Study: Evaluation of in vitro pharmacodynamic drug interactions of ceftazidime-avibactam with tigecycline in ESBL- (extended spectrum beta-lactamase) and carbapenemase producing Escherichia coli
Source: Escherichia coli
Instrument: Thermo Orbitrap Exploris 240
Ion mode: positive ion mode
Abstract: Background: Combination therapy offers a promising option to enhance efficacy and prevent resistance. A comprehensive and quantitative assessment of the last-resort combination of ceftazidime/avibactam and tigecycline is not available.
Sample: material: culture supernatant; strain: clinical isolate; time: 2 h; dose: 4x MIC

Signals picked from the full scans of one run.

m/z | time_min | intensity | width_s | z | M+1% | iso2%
515.175 | 6.82 | 5.9e5 | 14 | - | - | -
619.365 | 6.82 | 5.4e5 | 4 | - | - | -
461.260 | 6.83 | 4.8e6 | 6 | 1 | 19 | -
116.088 | 6.83 | 4.4e6 | 4 | - | - | -
228.145 | 6.83 | 4.3e6 | 7 | - | - | -
274.176 | 6.83 | 4.3e6 | 7 | 1 | 16 | -
116.075 | 6.83 | 2.7e6 | 18 | - | - | -
330.202 | 6.83 | 2.7e6 | 7 | - | - | -
376.190 | 6.83 | 1.3e6 | 7 | - | - | -
199.144 | 6.83 | 8.9e5 | 6 | - | - | -
483.242 | 6.83 | 8.3e5 | 5 | - | - | -
651.370 | 6.83 | 5.9e5 | 6 | - | - | -
296.158 | 6.85 | 9.3e5 | 4 | - | - | -
570.324 | 6.85 | 8.2e5 | 8 | - | - | -
171.149 | 6.85 | 6.3e5 | 11 | - | - | -
116.087 | 6.86 | 4.6e6 | 5 | - | - | -
286.212 | 6.86 | 4.1e6 | 7 | - | - | -
365.179 | 6.86 | 2.8e6 | 8 | 1 | 15 | -
399.108 | 6.86 | 1.7e6 | 7 | - | - | -
514.171 | 6.86 | 1.5e6 | 11 | - | - | -
74.078 | 6.86 | 1.4e6 | 14 | - | - | -
381.153 | 6.86 | 1.3e6 | 7 | - | - | -
228.416 | 6.86 | 1.1e6 | 20 | - | - | -
223.108 | 6.86 | 9.7e5 | 8 | - | - | -
633.381 | 6.86 | 9.0e5 | 5 | - | - | -
68.049 | 6.86 | 8.4e5 | 10 | - | - | -
117.067 | 6.88 | 4.6e6 | 16 | - | - | -
412.190 | 6.88 | 1.2e6 | 6 | - | - | -
417.234 | 6.88 | 8.0e5 | 6 | - | - | -
528.187 | 6.88 | 5.7e5 | 6 | - | - | -
741.399 | 6.89 | 5.4e6 | 5 | 1 | 33 | 7
640.354 | 6.89 | 5.1e6 | 6 | 1 | 31 | -
398.168 | 6.89 | 5.0e6 | 7 | 1 | 18 | -
702.402 | 6.89 | 4.8e6 | 6 | 1 | 29 | -
572.328 | 6.89 | 2.6e6 | 7 | 1 | 37 | -
475.276 | 6.89 | 2.3e6 | 6 | 1 | 27 | -
185.165 | 6.89 | 1.8e6 | 6 | - | - | -
148.060 | 6.89 | 1.0e6 | 5 | - | - | -
724.384 | 6.89 | 9.8e5 | 5 | - | - | -
182.081 | 6.89 | 9.2e5 | 7 | - | - | -
645.417 | 6.89 | 8.6e5 | 7 | - | - | -
247.128 | 6.89 | 6.7e5 | 7 | - | - | -
685.386 | 6.89 | 5.3e5 | 7 | - | - | -
121.087 | 6.91 | 6.8e6 | 16 | - | - | -
318.144 | 6.91 | 5.4e6 | 9 | 1 | 18 | -
213.160 | 6.91 | 4.8e6 | 6 | 1 | 12 | -
228.418 | 6.91 | 1.3e6 | 14 | - | - | -
746.428 | 6.91 | 1.1e6 | 5 | - | - | -
361.209 | 6.91 | 1.0e6 | 7 | - | - | -
677.349 | 6.91 | 9.0e5 | 5 | - | - | -
517.297 | 6.91 | 8.7e5 | 7 | - | - | -
261.144 | 6.91 | 5.4e5 | 8 | - | - | -
717.402 | 6.93 | 5.9e6 | 6 | 1 | 42 | -
116.087 | 6.93 | 4.4e6 | 4 | - | - | -
458.192 | 6.93 | 4.3e6 | 5 | 1 | 21 | -
143.118 | 6.93 | 2.8e6 | 12 | - | - | -
116.104 | 6.93 | 1.6e6 | 9 | - | - | -
312.166 | 6.93 | 1.2e6 | 7 | - | - | -
116.037 | 6.93 | 9.8e5 | 18 | - | - | -
555.313 | 6.93 | 8.2e5 | 13 | - | - | -
400.255 | 6.93 | 6.7e5 | 8 | - | - | -
412.219 | 6.93 | 5.9e5 | 16 | - | - | -
739.384 | 6.94 | 1.5e6 | 5 | - | - | -
700.386 | 6.94 | 1.4e6 | 5 | - | - | -
271.129 | 6.94 | 1.4e6 | 6 | - | - | -
399.235 | 6.94 | 1.0e6 | 6 | - | - | -
380.179 | 6.96 | 5.1e6 | 5 | 1 | 14 | -
715.386 | 6.96 | 4.7e6 | 4 | 1 | 33 | -
570.312 | 6.96 | 1.5e6 | 5 | 1 | 26 | -
396.153 | 6.96 | 1.4e6 | 6 | - | - | -
737.368 | 6.96 | 1.2e6 | 3 | - | - | -
515.282 | 6.96 | 1.1e6 | 6 | - | - | -
346.197 | 6.97 | 2.6e6 | 6 | 1 | 15 | -
744.412 | 6.97 | 1.3e6 | 6 | 1 | 37 | -
503.271 | 6.97 | 1.1e6 | 6 | - | - | -
366.177 | 6.99 | 1.9e6 | 8 | 1 | 20 | -
388.227 | 6.99 | 1.8e6 | 13 | - | - | -
240.134 | 6.99 | 1.4e6 | 12 | - | - | -
442.197 | 6.99 | 1.4e6 | 5 | 1 | 33 | -
116.074 | 7.00 | 3.4e6 | 15 | - | - | -
451.218 | 7.00 | 1.1e6 | 6 | - | - | -
513.237 | 7.00 | 8.3e5 | 7 | - | - | -
275.124 | 7.02 | 1.7e6 | 5 | - | - | -
400.219 | 7.03 | 1.8e6 | 10 | 1 | 20 | 88
203.139 | 7.03 | 1.5e6 | 69 | 1 | 17 | -
469.204 | 7.03 | 5.7e5 | 10 | - | - | -
237.087 | 7.05 | 6.8e6 | 11 | 1 | 13 | -
187.108 | 7.05 | 3.3e6 | 19 | 1 | 11 | -
495.244 | 7.05 | 2.4e6 | 6 | 1 | 24 | -
116.053 | 7.05 | 1.1e6 | 12 | - | - | -
177.102 | 7.05 | 7.4e5 | 6 | - | - | -
117.076 | 7.05 | 6.8e5 | 4 | - | - | -
146.060 | 7.05 | 6.6e5 | 11 | - | - | -
281.160 | 7.06 | 2.6e6 | 7 | 1 | 19 | -
217.118 | 7.06 | 1.5e6 | 17 | - | - | -
491.253 | 7.06 | 8.7e5 | 6 | 1 | 32 | -
425.179 | 7.06 | 6.4e5 | 14 | - | - | -
409.205 | 7.08 | 1.8e6 | 15 | - | - | -
267.134 | 7.08 | 1.3e6 | 7 | 1 | 20 | -
246.145 | 7.08 | 1.2e6 | 6 | - | - | -
